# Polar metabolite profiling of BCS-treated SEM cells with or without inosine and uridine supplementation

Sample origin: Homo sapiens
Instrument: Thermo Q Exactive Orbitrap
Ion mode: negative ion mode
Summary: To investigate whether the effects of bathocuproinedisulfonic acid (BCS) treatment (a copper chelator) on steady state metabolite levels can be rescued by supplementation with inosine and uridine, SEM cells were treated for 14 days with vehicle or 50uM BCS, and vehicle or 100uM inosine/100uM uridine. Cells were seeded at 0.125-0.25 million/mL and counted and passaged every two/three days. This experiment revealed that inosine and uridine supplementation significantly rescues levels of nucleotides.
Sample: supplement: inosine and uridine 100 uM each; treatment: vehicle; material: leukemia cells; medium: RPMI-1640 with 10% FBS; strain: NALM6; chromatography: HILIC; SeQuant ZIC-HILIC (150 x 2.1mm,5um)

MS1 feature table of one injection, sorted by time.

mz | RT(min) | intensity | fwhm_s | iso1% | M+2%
153.987 | 3.10 | 6.0e5 | 10 | - | -
185.961 | 3.12 | 1.6e6 | 21 | - | -
153.068 | 3.12 | 1.1e6 | 16 | - | -
153.008 | 3.12 | 7.7e5 | 22 | - | -
114.969 | 3.14 | 1.5e6 | 22 | - | -
394.914 | 3.14 | 1.4e6 | 6 | - | -
128.965 | 3.16 | 1.5e6 | 21 | - | -
261.958 | 3.16 | 1.1e6 | 20 | - | -
141.956 | 3.16 | 6.7e5 | 13 | - | -
200.984 | 3.19 | 1.2e6 | 8 | - | -
92.014 | 3.19 | 9.0e5 | 15 | - | -
83.991 | 3.19 | 7.4e5 | 14 | - | -
319.970 | 3.21 | 1.7e6 | 21 | - | -
108.004 | 3.23 | 1.1e6 | 15 | - | -
146.008 | 3.23 | 9.4e5 | 11 | - | -
394.908 | 3.25 | 1.5e6 | 8 | - | -
140.052 | 3.25 | 8.9e5 | 10 | - | -
110.994 | 3.29 | 1.5e6 | 10 | - | -
230.996 | 3.29 | 1.4e6 | 14 | - | -
235.978 | 3.33 | 1.6e6 | 14 | - | -
213.982 | 3.33 | 1.2e6 | 8 | - | -
156.002 | 3.35 | 1.2e6 | 8 | - | -
150.987 | 3.35 | 9.9e5 | 32 | - | -
259.963 | 3.37 | 1.4e6 | 14 | - | -
146.008 | 3.37 | 9.6e5 | 5 | - | -
89.024 | 3.39 | 1.0e6 | 8 | - | -
199.991 | 3.40 | 1.4e6 | 23 | - | -
278.983 | 3.42 | 1.7e6 | 23 | - | -
88.106 | 3.42 | 1.5e6 | 25 | - | -
170.011 | 3.44 | 1.5e6 | 10 | - | -
198.015 | 3.46 | 1.7e6 | 13 | - | -
305.978 | 3.46 | 1.5e6 | 21 | - | -
255.233 | 3.48 | 1.5e6 | 16 | - | -
167.989 | 3.48 | 1.5e6 | 39 | - | -
310.977 | 3.48 | 1.4e6 | 9 | - | -
139.031 | 3.48 | 1.4e6 | 22 | - | -
173.027 | 3.48 | 1.3e6 | 20 | - | -
813.924 | 3.48 | 1.2e6 | 10 | - | -
178.988 | 3.50 | 1.6e6 | 13 | - | -
147.016 | 3.54 | 1.2e6 | 11 | - | -
229.999 | 3.56 | 1.8e6 | 8 | - | -
204.999 | 3.56 | 1.3e6 | 18 | - | -
80.980 | 3.58 | 1.1e6 | 13 | - | -
170.992 | 3.60 | 1.7e6 | 7 | - | -
151.995 | 3.62 | 1.7e6 | 34 | - | -
205.983 | 3.63 | 1.8e6 | 21 | - | -
201.997 | 3.63 | 1.7e6 | 10 | - | -
200.984 | 3.65 | 1.6e6 | 22 | - | -
173.027 | 3.65 | 1.5e6 | 11 | - | -
305.978 | 3.67 | 1.8e6 | 15 | - | -
138.944 | 3.67 | 1.6e6 | 23 | - | -
156.002 | 3.67 | 1.5e6 | 13 | - | -
108.004 | 3.67 | 1.5e6 | 31 | - | -
174.015 | 3.71 | 1.2e6 | 8 | - | -
157.012 | 3.71 | 1.1e6 | 22 | - | -
275.013 | 3.79 | 1.5e6 | 10 | - | -
202.014 | 3.81 | 1.4e6 | 8 | - | -
218.991 | 3.83 | 1.5e6 | 14 | - | -
395.021 | 3.85 | 1.7e6 | 8 | - | -
175.976 | 3.86 | 1.7e6 | 16 | - | -
241.974 | 3.86 | 1.7e6 | 51 | - | -
147.016 | 3.86 | 1.4e6 | 9 | - | -
139.031 | 3.92 | 1.6e6 | 24 | - | -
213.982 | 3.92 | 1.2e6 | 9 | - | -
197.007 | 3.96 | 1.6e6 | 5 | - | -
76.748 | 4.04 | 1.4e6 | 9 | - | -
185.965 | 4.06 | 1.5e6 | 8 | - | -
241.974 | 4.08 | 1.8e6 | 17 | - | -
138.944 | 4.08 | 1.2e6 | 16 | - | -
175.976 | 4.11 | 1.7e6 | 13 | - | -
200.984 | 4.11 | 1.7e6 | 7 | - | -
197.007 | 4.15 | 1.5e6 | 16 | - | -
310.977 | 4.23 | 1.8e6 | 6 | - | -
155.977 | 4.25 | 1.3e6 | 17 | - | -
197.738 | 4.31 | 1.4e6 | 16 | - | -
198.015 | 4.32 | 1.8e6 | 22 | - | -
76.748 | 4.34 | 1.0e6 | 9 | - | -
345.001 | 4.36 | 1.7e6 | 16 | - | -
310.977 | 4.38 | 1.5e6 | 7 | - | -
108.004 | 4.42 | 1.7e6 | 8 | - | -
202.014 | 4.48 | 1.6e6 | 36 | - | -
88.218 | 4.50 | 1.7e6 | 22 | - | -
230.996 | 4.52 | 1.8e6 | 10 | - | -
108.004 | 4.52 | 1.7e6 | 17 | - | -
151.995 | 4.54 | 1.6e6 | 32 | - | -
198.015 | 4.54 | 1.5e6 | 10 | - | -
178.988 | 4.57 | 1.7e6 | 15 | - | -
78.906 | 4.61 | 1.7e6 | 70 | - | -
141.986 | 4.67 | 1.8e6 | 13 | - | -
155.977 | 4.71 | 1.6e6 | 18 | - | -
176.985 | 4.71 | 1.6e6 | 20 | - | -
109.985 | 4.71 | 1.4e6 | 7 | - | -
138.944 | 4.71 | 1.2e6 | 13 | - | -
258.024 | 4.73 | 1.5e6 | 11 | - | -
76.748 | 4.73 | 1.4e6 | 18 | - | -
176.018 | 4.73 | 1.3e6 | 10 | - | -
234.985 | 4.75 | 1.7e6 | 9 | - | -
137.106 | 4.80 | 1.4e6 | 14 | - | -
175.977 | 4.80 | 9.2e5 | 9 | - | -
94.981 | 4.82 | 1.1e6 | 21 | - | -
